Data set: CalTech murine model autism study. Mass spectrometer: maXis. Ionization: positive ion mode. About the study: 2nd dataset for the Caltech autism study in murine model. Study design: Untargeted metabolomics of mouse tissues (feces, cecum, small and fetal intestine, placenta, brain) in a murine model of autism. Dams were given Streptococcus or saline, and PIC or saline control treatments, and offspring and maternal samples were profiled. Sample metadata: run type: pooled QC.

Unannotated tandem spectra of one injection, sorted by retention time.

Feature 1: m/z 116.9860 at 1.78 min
98.975:100 89.014:8 99.006:7 105.936:4

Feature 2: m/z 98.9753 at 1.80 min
98.974:100 98.945:6

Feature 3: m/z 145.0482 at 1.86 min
98.975:100 116.985:40 99.043:33 133.979:26 121.967:23 126.980:17 128.060:16 127.058:14 138.993:14 123.024:13 84.958:12 85.033:12 134.995:10 145.050:10 117.978:8 117.012:6

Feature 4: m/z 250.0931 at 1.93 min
250.094:100 136.061:96 207.018:31 137.065:12 98.975:7 189.005:7 132.958:6 208.947:4 183.934:4 204.981:4 214.962:4 97.031:3 203.937:3 150.968:3 188.117:3 138.965:3 209.035:3 225.024:3 190.998:3 177.012:3 185.929:3 130.996:3 186.922:3 187.027:3 162.009:3 176.983:3 188.215:3 233.989:3 128.985:2 135.000:2 158.995:2 195.014:2 116.973:2 121.051:2 178.996:2 214.997:2

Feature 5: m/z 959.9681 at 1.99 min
959.976:100 421.496:13 538.838:13 778.351:11 440.664:10 604.884:10 704.841:9 744.986:9 774.421:9 450.871:9 677.772:9 807.064:9 866.028:9 494.976:9 626.979:9 922.021:9 677.988:8 729.667:8 732.779:8 769.376:8 889.582:8 739.272:7 682.376:7 863.719:7 789.962:7 957.974:7 685.820:6 473.839:6 752.515:5 768.678:5 778.809:5

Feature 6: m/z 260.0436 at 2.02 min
177.008:100 195.018:88 237.032:65 158.999:33 218.035:23 178.014:19 98.975:18 116.986:18 214.156:15 159.973:12 143.121:11 180.978:11 201.021:11 219.018:11 142.952:10 157.936:10 148.972:10 200.017:10 99.978:9 158.011:9 176.024:9 188.909:9 194.979:9 156.977:8 157.978:8 222.978:8 246.991:8 206.933:7 186.934:6

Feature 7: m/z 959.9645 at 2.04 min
959.972:100 746.739:13 220.962:12 538.704:12 135.001:11 438.879:11 708.249:11 786.843:11 689.244:10 800.447:10 524.793:10 602.250:10 698.023:9 746.874:9 674.365:9 754.848:9 546.883:8 678.001:8 780.295:8 900.971:8 394.114:8 831.882:8 334.861:7 80.948:7 782.937:7 803.830:7 891.637:7 520.780:7 301.911:6 400.831:6 708.363:6 698.643:6 774.008:6 922.032:6 923.015:6 957.988:6

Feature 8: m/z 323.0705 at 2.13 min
130.049:100 84.044:86 179.050:65 323.069:42 199.076:34 210.034:21 76.042:20 257.074:17 283.037:16 247.041:16 306.046:16 131.051:15 153.067:13 252.952:13 318.859:12 102.056:12 206.996:12 154.054:11 258.081:11 293.048:11 145.015:11 206.039:11 211.019:11 221.016:11 308.079:11 266.946:10 271.996:10 242.937:10 245.059:10 315.063:10 186.855:9 190.969:9 193.974:9 202.029:9 289.071:9 294.981:9

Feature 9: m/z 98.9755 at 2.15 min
98.975:100 75.677:1

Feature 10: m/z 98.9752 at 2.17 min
98.975:100 88.564:2

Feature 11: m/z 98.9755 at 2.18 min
98.975:100 99.042:4

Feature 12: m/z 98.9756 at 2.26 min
98.975:100

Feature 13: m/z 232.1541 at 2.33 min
232.152:100 173.083:37 144.958:20 208.976:20 207.009:18 132.957:17 181.006:17 191.958:16 140.066:15 190.964:15 141.014:14 203.986:14 155.975:12 177.934:12 205.995:12 210.950:12 144.099:11 189.016:11 135.042:11 188.994:11 195.022:11 140.005:10 213.975:10 145.022:9 191.090:9 185.986:9 98.976:9 162.004:8 174.962:8 192.963:8 209.011:8 209.945:8 209.997:8 150.932:7 157.006:7 173.965:7

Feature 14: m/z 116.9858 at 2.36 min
98.975:100 116.986:48

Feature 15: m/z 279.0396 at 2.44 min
98.975:100 195.018:98 177.007:87 237.025:24 158.994:24 255.038:22 122.074:19 97.103:17 196.020:17 236.942:17 209.042:15 146.899:14 160.983:14 112.071:14 121.104:14 254.921:13 198.987:12 221.941:12 177.933:11 206.980:11 242.880:10 245.225:10 129.987:9 135.000:9 261.179:9 242.939:9 176.930:9 168.921:8 189.000:8 191.084:8 194.959:8 149.019:7 207.018:6 277.118:5

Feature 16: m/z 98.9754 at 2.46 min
98.976:100 98.955:2

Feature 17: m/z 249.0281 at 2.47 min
207.017:100 189.005:39 98.976:29 136.064:15 152.966:12 161.013:11 163.033:11 79.023:9 225.038:9 132.985:9 211.945:9 226.987:9 142.010:8 214.995:8 137.057:8 188.973:8 143.003:8 181.028:7 220.936:7 201.016:7 205.979:7 86.975:6 124.006:6 176.983:6 176.024:6

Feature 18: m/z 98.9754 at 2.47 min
98.976:100 98.059:3

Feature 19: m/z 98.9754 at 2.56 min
98.976:100 98.952:2

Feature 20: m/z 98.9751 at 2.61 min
98.975:100

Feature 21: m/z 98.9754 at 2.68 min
98.976:100 81.961:2 97.344:2

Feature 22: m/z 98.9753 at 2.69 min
98.975:100 78.334:4

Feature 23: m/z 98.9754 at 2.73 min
98.975:100 97.971:5

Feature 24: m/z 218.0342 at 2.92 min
177.007:100 195.019:94 158.997:88 98.976:57 116.986:24 192.001:15 194.995:13 174.985:12 200.978:11 156.977:9 163.028:8 201.009:8 151.977:8 140.005:8 134.995:7 204.986:7 155.046:7 187.942:7 84.080:6 191.034:6 196.027:6 96.995:6 176.027:5 146.982:5 150.986:5 196.954:4 173.983:4 133.971:3

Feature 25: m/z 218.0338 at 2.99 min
177.008:100 98.975:50 158.998:41 195.018:35 158.010:18 116.986:16 173.986:16 174.992:12 157.970:12 198.971:12 128.988:11 193.961:9 131.082:8 140.020:8 175.076:8 143.012:6 158.974:6 159.975:6 176.930:6 129.091:5 193.980:5 194.970:5 132.960:5 137.027:5 154.967:5 177.091:5 196.016:5 140.084:5 156.983:4 175.984:4 200.103:4 86.029:4 194.002:3

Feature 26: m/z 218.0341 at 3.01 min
195.017:100 177.008:90 158.997:61 98.974:43 116.986:28 174.988:23 84.959:13 150.974:11 156.973:11 205.014:9 218.030:9 157.978:8 187.203:7 191.996:7 192.972:7 191.020:7 193.979:7 200.023:6 128.997:6 155.982:6 213.035:5

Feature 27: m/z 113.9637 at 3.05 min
113.963:100 90.948:25 108.957:16

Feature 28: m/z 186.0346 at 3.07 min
98.974:100 158.014:52 140.001:46 116.987:42 145.008:32 162.992:28 163.007:26 176.026:25 181.028:25 84.962:16 125.985:14 161.969:12 127.024:11 119.016:10 144.000:10 144.024:9 164.024:9 134.996:9 136.996:9 163.101:8 173.997:8 100.074:7 163.936:5 175.999:5 143.955:4

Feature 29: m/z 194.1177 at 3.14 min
194.119:100 135.046:30 171.987:18 110.977:17 176.021:16 153.990:15 188.122:13 113.026:11 164.844:11 116.985:10 89.059:8 130.965:8 136.048:8 143.970:8 177.007:8 142.952:8 149.031:8 158.993:8 161.059:7 132.955:7 163.071:7 171.018:7 177.111:7 98.972:6 144.986:6 170.950:6

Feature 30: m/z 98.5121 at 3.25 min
87.005:100 77.995:50 96.012:25 95.011:21
